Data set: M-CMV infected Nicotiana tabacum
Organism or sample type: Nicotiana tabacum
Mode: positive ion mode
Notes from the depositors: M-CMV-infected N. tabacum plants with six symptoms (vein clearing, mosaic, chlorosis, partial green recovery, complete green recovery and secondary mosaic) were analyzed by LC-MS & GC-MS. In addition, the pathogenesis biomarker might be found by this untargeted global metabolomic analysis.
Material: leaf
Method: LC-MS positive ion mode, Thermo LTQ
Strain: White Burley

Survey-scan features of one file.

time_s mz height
258 744.5 3.0e4
258 481.2 2.5e4
258 303.4 2.2e4
258 376.4 2.4e4
258 133.0 2.2e4
258 461.5 2.1e4
259 371.4 7.6e4
259 479.3 5.3e4
259 501.2 3.0e4
259 323.3 5.3e4
259 467.6 2.9e4
259 388.3 2.3e4
259 537.5 2.3e4
260 226.1 3.8e4
260 389.5 3.0e4
260 482.4 2.8e4
260 520.2 2.8e4
260 406.3 2.5e4
260 856.5 2.1e4
260 493.5 6.2e4
260 494.4 4.9e4
260 582.6 3.7e4
260 390.3 3.5e4
260 405.4 3.0e4
260 300.2 2.4e4
260 404.4 2.2e4
260 439.5 2.1e4
260 359.3 1.2e5
260 550.6 4.4e4
260 344.3 3.9e4
260 342.3 3.1e4
260 414.4 2.9e4
260 322.3 2.2e4
261 178.1 6.1e4
261 360.3 5.9e4
261 286.4 4.1e4
261 381.4 3.8e4
261 489.2 3.2e4
261 375.4 2.8e4
261 302.3 2.7e4
261 743.6 2.3e4
261 625.2 2.2e4
261 855.3 2.1e4
261 332.3 2.1e4
261 552.5 2.1e4
261 330.3 3.6e4
261 331.3 3.3e4
262 357.3 3.5e4
262 509.1 3.4e4
262 508.3 3.0e4
262 334.3 3.0e4
262 499.3 2.8e4
262 365.3 2.7e4
262 352.2 2.3e4
262 206.1 1.1e5
262 377.2 4.0e4
262 211.2 3.8e4
262 502.6 2.9e4
262 742.3 2.5e4
262 474.5 2.5e4
262 473.4 2.5e4
262 422.4 2.3e4
262 440.5 2.2e4
263 189.0 4.9e4
263 606.1 4.0e4
263 415.6 3.1e4
263 537.2 2.3e4
263 423.4 2.0e4
263 220.0 1.0e5
263 523.4 5.2e4
263 568.6 3.8e4
263 225.2 3.2e4
263 665.5 2.5e4
263 379.3 2.2e4
263 382.4 2.1e4
264 645.5 2.4e4
264 387.4 2.3e4
264 538.2 7.2e4
264 548.6 4.8e4
264 492.4 2.8e4
264 526.4 2.7e4
264 640.2 2.4e4
264 855.8 2.1e4
264 879.9 2.4e4
264 611.3 2.1e4
264 343.3 2.1e4
264 825.7 2.1e4
265 500.1 4.5e4
265 233.5 3.2e4
265 501.4 3.1e4
265 602.6 2.6e4
265 258.2 3.3e4
265 256.2 2.9e4
266 483.1 1.1e5
266 552.7 5.1e4
266 851.5 4.5e4
266 823.9 3.0e4
266 546.7 2.1e4
266 587.6 5.2e4
266 851.1 4.5e4
266 296.0 3.6e4
266 904.6 2.2e4
267 582.4 7.1e4
267 505.4 4.4e4
267 567.4 4.2e4
267 502.1 3.5e4
267 386.4 3.5e4
267 507.5 2.2e4
267 499.2 7.8e4
267 967.2 4.3e4
267 510.4 3.1e4
267 585.5 2.6e4
267 376.3 2.3e4
267 989.5 2.2e4
267 358.4 8.1e4
267 478.3 4.4e4
267 581.6 4.0e4
267 374.3 3.0e4
267 160.2 2.8e4
268 477.8 4.2e4
268 226.1 3.9e4
268 222.1 3.8e4
268 584.4 2.4e4
268 479.2 2.3e4
268 548.6 4.1e4
268 346.2 3.9e4
268 541.3 3.2e4
268 427.5 2.7e4
268 549.8 2.5e4
268 589.7 2.3e4
269 954.5 1.0e5
269 433.4 5.3e4
269 360.2 5.0e4
269 596.6 4.1e4
269 365.4 3.1e4
269 407.5 2.9e4
269 389.3 2.7e4
269 434.4 2.5e4
269 92.1 2.1e4
269 976.6 2.0e4
269 572.3 2.7e4
269 603.5 2.2e4
270 598.2 6.2e4
270 361.3 3.4e4
270 328.3 2.6e4
270 637.4 2.1e4
270 416.5 9.1e4
270 258.2 5.4e4
270 172.1 4.2e4
270 257.5 2.8e4
270 611.5 2.6e4
270 604.5 2.6e4
270 880.9 2.4e4
270 894.7 2.4e4
270 155.1 2.3e4
270 593.6 2.1e4
271 305.3 1.2e5
271 291.1 1.1e5
271 363.4 9.0e4
271 323.3 6.3e4
271 340.2 4.7e4
271 423.3 2.9e4
271 313.3 2.7e4
271 290.4 2.7e4
271 422.3 2.7e4
271 879.7 2.1e4
271 347.3 9.5e4
271 325.4 7.6e4
271 408.0 6.2e4
271 287.1 5.6e4
271 348.3 5.0e4
271 475.4 3.5e4
271 352.3 2.3e4
271 354.3 2.3e4
271 640.9 2.3e4
271 413.3 4.2e4
271 893.4 3.1e4
271 277.3 2.1e4
271 617.6 2.1e4
272 523.4 8.2e4
272 524.4 7.0e4
272 220.2 4.9e4
272 424.3 3.3e4
272 545.5 3.0e4
272 546.4 2.5e4
272 212.2 4.4e4
272 837.2 2.3e4
272 219.2 2.2e4
273 230.2 8.3e4
273 372.3 5.3e4
273 425.4 4.6e4
273 252.2 3.9e4
273 451.3 3.5e4
273 295.4 3.5e4
273 908.7 2.9e4
273 729.4 2.5e4
273 474.4 2.4e4
273 699.5 2.3e4
273 402.4 2.3e4
273 426.4 2.2e4
